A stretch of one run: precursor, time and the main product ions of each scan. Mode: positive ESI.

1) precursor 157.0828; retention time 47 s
m/z 157.0835 intensidad 999
m/z 147.0540 intensidad 382
m/z 126.9515 intensidad 327
m/z 106.9891 intensidad 271

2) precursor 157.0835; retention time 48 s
m/z 157.0852 intensidad 999
m/z 125.0347 intensidad 251
m/z 116.9751 intensidad 158

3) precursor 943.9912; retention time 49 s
m/z 943.9885 intensidad 999
m/z 572.0939 intensidad 140
m/z 658.8924 intensidad 128
m/z 806.7567 intensidad 113
m/z 866.5845 intensidad 108
m/z 422.8197 intensidad 106
m/z 601.7544 intensidad 104
m/z 565.9812 intensidad 91
m/z 820.0693 intensidad 91
m/z 557.4391 intensidad 87
m/z 765.2383 intensidad 63
m/z 855.0476 intensidad 63
m/z 896.9793 intensidad 60
m/z 737.6538 intensidad 58
m/z 672.9692 intensidad 31
m/z 640.8059 intensidad 14

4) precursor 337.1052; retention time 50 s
m/z 337.1082 intensidad 999
m/z 191.0543 intensidad 551
m/z 331.2172 intensidad 431
m/z 299.1838 intensidad 344
m/z 295.1673 intensidad 284
m/z 269.8787 intensidad 276
m/z 296.8981 intensidad 233
m/z 334.0743 intensidad 155

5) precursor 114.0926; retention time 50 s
m/z 114.0928 intensidad 999

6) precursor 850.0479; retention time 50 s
m/z 808.0027 intensidad 999
m/z 675.9843 intensidad 502
m/z 810.0124 intensidad 414
m/z 809.0076 intensidad 397
m/z 850.0562 intensidad 304
m/z 664.9634 intensidad 298
m/z 277.9194 intensidad 287
m/z 319.9292 intensidad 260
m/z 429.9500 intensidad 260
m/z 676.9822 intensidad 243
m/z 522.8426 intensidad 232
m/z 541.9744 intensidad 221
m/z 746.8177 intensidad 215
m/z 749.6781 intensidad 215
m/z 808.0616 intensidad 210
m/z 706.0203 intensidad 204
m/z 329.9774 intensidad 199
m/z 456.8043 intensidad 199
m/z 582.9625 intensidad 199
m/z 732.1998 intensidad 193
m/z 744.7222 intensidad 188
m/z 548.2310 intensidad 182
m/z 257.8920 intensidad 160
m/z 719.1438 intensidad 155
m/z 733.6583 intensidad 155
m/z 320.9291 intensidad 121
m/z 667.9247 intensidad 99

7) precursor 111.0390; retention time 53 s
m/z 99.0149 intensidad 999
m/z 88.0220 intensidad 773
m/z 100.0303 intensidad 714
m/z 97.0290 intensidad 606
m/z 77.9985 intensidad 416

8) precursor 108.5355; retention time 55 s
m/z 98.5129 intensidad 999
m/z 86.0046 intensidad 697
m/z 97.5152 intensidad 402

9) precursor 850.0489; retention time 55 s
m/z 808.0034 intensidad 999
m/z 850.0411 intensidad 568
m/z 439.9998 intensidad 238
m/z 287.9675 intensidad 193
m/z 543.9614 intensidad 183
m/z 747.0727 intensidad 172
m/z 795.1158 intensidad 169
m/z 695.9774 intensidad 158
m/z 257.1039 intensidad 138
m/z 431.9359 intensidad 138
m/z 508.9937 intensidad 134
m/z 531.9640 intensidad 134
m/z 808.9966 intensidad 134
m/z 675.9736 intensidad 114
m/z 696.2344 intensidad 110
m/z 451.2000 intensidad 100
m/z 352.8959 intensidad 96
m/z 432.9477 intensidad 96
m/z 583.9706 intensidad 93
m/z 802.0426 intensidad 90
m/z 816.4066 intensidad 86
m/z 697.1579 intensidad 79
m/z 511.9851 intensidad 72
m/z 299.9234 intensidad 59
m/z 699.8427 intensidad 59
m/z 483.3521 intensidad 45
m/z 761.0476 intensidad 31

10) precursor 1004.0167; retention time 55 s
m/z 943.9857 intensidad 999
m/z 158.1074 intensidad 390
m/z 944.9884 intensidad 347
m/z 157.0851 intensidad 337
m/z 922.0147 intensidad 305
m/z 872.5107 intensidad 283
m/z 652.7523 intensidad 267
m/z 749.6940 intensidad 256
m/z 723.5751 intensidad 246
m/z 513.8761 intensidad 240
m/z 944.1549 intensidad 224
m/z 698.7965 intensidad 203
m/z 658.9431 intensidad 192
m/z 797.0790 intensidad 182
m/z 954.9303 intensidad 176
m/z 711.8477 intensidad 166
m/z 800.9114 intensidad 160
m/z 955.0286 intensidad 160
m/z 950.3774 intensidad 150
m/z 946.9057 intensidad 139
m/z 988.3732 intensidad 128
m/z 947.6461 intensidad 85
m/z 1001.6044 intensidad 69

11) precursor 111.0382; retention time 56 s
m/z 88.0229 intensidad 999
m/z 99.0135 intensidad 967
m/z 96.0133 intensidad 700
m/z 97.0309 intensidad 420
m/z 87.0038 intensidad 293
m/z 97.8866 intensidad 165
m/z 90.9756 intensidad 64

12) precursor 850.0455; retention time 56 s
m/z 808.0015 intensidad 999
m/z 809.0023 intensidad 497
m/z 188.1498 intensidad 404
m/z 122.0582 intensidad 360
m/z 432.7780 intensidad 333
m/z 397.0107 intensidad 328
m/z 850.0527 intensidad 300
m/z 431.9884 intensidad 295
m/z 599.7805 intensidad 289
m/z 319.9325 intensidad 279
m/z 702.0373 intensidad 279
m/z 446.8441 intensidad 268
m/z 708.8063 intensidad 262
m/z 398.8151 intensidad 251
m/z 675.9869 intensidad 251
m/z 304.9188 intensidad 240
m/z 339.9313 intensidad 240
m/z 369.9777 intensidad 240
m/z 347.0347 intensidad 229
m/z 807.7501 intensidad 229
m/z 215.0108 intensidad 213
m/z 512.7905 intensidad 213
m/z 695.4791 intensidad 207
m/z 173.9906 intensidad 202
m/z 320.9538 intensidad 202
m/z 482.9107 intensidad 191
m/z 523.9610 intensidad 191
m/z 708.5999 intensidad 191
m/z 411.9431 intensidad 175
m/z 431.9595 intensidad 175
m/z 772.9229 intensidad 175
m/z 789.3188 intensidad 158
m/z 480.0143 intensidad 153
m/z 523.8290 intensidad 153
m/z 535.7855 intensidad 153
m/z 691.0770 intensidad 153

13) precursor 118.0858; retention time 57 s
m/z 118.0874 intensidad 999
m/z 118.4049 intensidad 160

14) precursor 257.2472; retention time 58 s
m/z 117.0934 intensidad 999
m/z 234.9577 intensidad 962
m/z 142.9867 intensidad 854
m/z 219.0290 intensidad 781
m/z 241.2276 intensidad 744
m/z 197.2254 intensidad 581
m/z 182.9077 intensidad 563
m/z 95.1194 intensidad 200

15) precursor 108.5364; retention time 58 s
m/z 97.5152 intensidad 999
m/z 88.5104 intensidad 677
m/z 95.0089 intensidad 660
m/z 98.5113 intensidad 533
m/z 99.5140 intensidad 533
m/z 90.9491 intensidad 474
m/z 97.0270 intensidad 474
m/z 100.5001 intensidad 161
m/z 94.6160 intensidad 51

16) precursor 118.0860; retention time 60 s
m/z 118.0863 intensidad 999
m/z 113.7509 intensidad 116

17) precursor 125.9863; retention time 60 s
m/z 103.9511 intensidad 999
m/z 109.0303 intensidad 856

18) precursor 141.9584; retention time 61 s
m/z 119.0352 intensidad 999
m/z 141.9615 intensidad 955
m/z 82.0241 intensidad 940
m/z 83.0246 intensidad 911
m/z 125.0990 intensidad 676
m/z 84.9594 intensidad 646
m/z 98.9535 intensidad 617
m/z 122.0516 intensidad 500

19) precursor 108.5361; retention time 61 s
m/z 98.5116 intensidad 999
m/z 98.0144 intensidad 327
m/z 97.5112 intensidad 263
m/z 99.1652 intensidad 140
m/z 89.9582 intensidad 132
m/z 98.7144 intensidad 98
m/z 100.7433 intensidad 47

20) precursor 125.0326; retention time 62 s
m/z 81.0153 intensidad 999
m/z 123.0420 intensidad 999
m/z 118.1152 intensidad 843

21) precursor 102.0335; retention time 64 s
m/z 88.0220 intensidad 999
m/z 79.0290 intensidad 671
m/z 100.0303 intensidad 500
m/z 97.0309 intensidad 398

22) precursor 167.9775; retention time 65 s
m/z 84.9595 intensidad 999
m/z 116.9677 intensidad 542
m/z 143.9977 intensidad 478
m/z 150.9707 intensidad 387
m/z 146.0024 intensidad 267
m/z 139.9859 intensidad 239
m/z 149.0544 intensidad 204
m/z 86.9667 intensidad 42

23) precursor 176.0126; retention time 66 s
m/z 176.0128 intensidad 999
m/z 159.9651 intensidad 613
m/z 142.9795 intensidad 482
m/z 97.0094 intensidad 420
m/z 158.0018 intensidad 379
m/z 116.9738 intensidad 365
m/z 106.9890 intensidad 344
m/z 98.9832 intensidad 310
m/z 128.9550 intensidad 303
m/z 125.0027 intensidad 276

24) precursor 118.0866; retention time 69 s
m/z 118.0877 intensidad 999
m/z 99.0802 intensidad 286
m/z 96.0095 intensidad 271

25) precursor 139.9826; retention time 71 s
m/z 139.9810 intensidad 999
m/z 116.9674 intensidad 579
m/z 111.0427 intensidad 572
m/z 97.0290 intensidad 463
m/z 117.9662 intensidad 427
m/z 93.0311 intensidad 405
m/z 121.9792 intensidad 384
m/z 113.0481 intensidad 355
m/z 80.9474 intensidad 319
m/z 84.9613 intensidad 311
m/z 121.0303 intensidad 203
m/z 128.0334 intensidad 138
m/z 111.9790 intensidad 116
m/z 123.0817 intensidad 94

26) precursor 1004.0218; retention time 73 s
m/z 943.9826 intensidad 999
m/z 485.8423 intensidad 616
m/z 510.4839 intensidad 518
m/z 157.0842 intensidad 482
m/z 944.9835 intensidad 464
m/z 945.0305 intensidad 384
m/z 926.9471 intensidad 375
m/z 688.0755 intensidad 366
m/z 801.3616 intensidad 357
m/z 793.9728 intensidad 348
m/z 918.7279 intensidad 312
m/z 872.0411 intensidad 303
m/z 714.2419 intensidad 294
m/z 835.2418 intensidad 294
m/z 874.8143 intensidad 294
m/z 899.9822 intensidad 285
m/z 667.9193 intensidad 250
m/z 754.7430 intensidad 250
m/z 127.1509 intensidad 232
m/z 716.8210 intensidad 232
m/z 852.9210 intensidad 232
m/z 717.7794 intensidad 143
m/z 900.2984 intensidad 143

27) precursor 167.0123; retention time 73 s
m/z 149.0836 intensidad 999
m/z 149.0423 intensidad 649
m/z 164.9951 intensidad 589
m/z 151.0073 intensidad 495
m/z 125.9879 intensidad 487
m/z 143.9957 intensidad 461
m/z 151.0977 intensidad 444
m/z 144.9641 intensidad 427
m/z 105.9613 intensidad 367
m/z 130.0024 intensidad 359
m/z 138.9834 intensidad 333
m/z 132.9589 intensidad 307
m/z 146.0336 intensidad 299
m/z 147.9763 intensidad 282
m/z 146.9889 intensidad 248

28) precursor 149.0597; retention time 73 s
m/z 137.0612 intensidad 999
m/z 149.0569 intensidad 999
m/z 130.0840 intensidad 861
m/z 105.0387 intensidad 787
m/z 132.0025 intensidad 649
m/z 122.0187 intensidad 575
m/z 114.0437 intensidad 562
m/z 83.0880 intensidad 500
m/z 116.0481 intensidad 500
m/z 130.9789 intensidad 462
m/z 138.8733 intensidad 262

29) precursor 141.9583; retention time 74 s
m/z 118.9616 intensidad 999
m/z 82.0259 intensidad 921
m/z 84.9577 intensidad 843
m/z 132.0459 intensidad 546

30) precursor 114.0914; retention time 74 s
m/z 114.0908 intensidad 999
m/z 86.0994 intensidad 342

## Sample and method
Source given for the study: Homo sapiens
MS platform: maXis
Study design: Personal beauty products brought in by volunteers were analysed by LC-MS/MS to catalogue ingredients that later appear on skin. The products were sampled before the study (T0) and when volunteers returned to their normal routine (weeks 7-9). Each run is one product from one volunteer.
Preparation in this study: Products extracted in 50:50 ethanol/water, dried, resuspended with internal standards (fluconazole, amitriptyline); UPLC C18 column, maXis Q-TOF, positive ESI, data-dependent MS/MS, m/z 80-2000.
Method: UPLC-Q-TOF maXis positive mode
Material: personal beauty product
Project: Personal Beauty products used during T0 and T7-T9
